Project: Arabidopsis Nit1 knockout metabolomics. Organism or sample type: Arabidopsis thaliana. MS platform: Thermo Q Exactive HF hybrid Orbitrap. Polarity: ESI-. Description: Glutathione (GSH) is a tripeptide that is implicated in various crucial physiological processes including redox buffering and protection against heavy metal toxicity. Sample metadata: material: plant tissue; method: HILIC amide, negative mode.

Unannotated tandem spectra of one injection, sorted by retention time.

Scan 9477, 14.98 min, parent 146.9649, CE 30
+++, > 30 %:
61.987

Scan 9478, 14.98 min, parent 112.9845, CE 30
+++, > 30 %:
87.894,80.080,68.994,67.851,67.424,66.325

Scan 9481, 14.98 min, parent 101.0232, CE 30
+++, > 30 %:
101.023,95.046,73.028,66.967,59.012,55.058

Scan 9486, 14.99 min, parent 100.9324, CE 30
+++, > 30 %:
100.932
+, ≤ 10 %:
73.028,67.958,59.013

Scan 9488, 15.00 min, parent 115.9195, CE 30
+++, > 30 %:
115.920
++, 10–30 %:
59.931,50.016

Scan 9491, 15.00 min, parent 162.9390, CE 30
+++, > 30 %:
61.987
+, ≤ 10 %:
116.919

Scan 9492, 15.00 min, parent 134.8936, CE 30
+++, > 30 %:
134.894
+, ≤ 10 %:
60.534
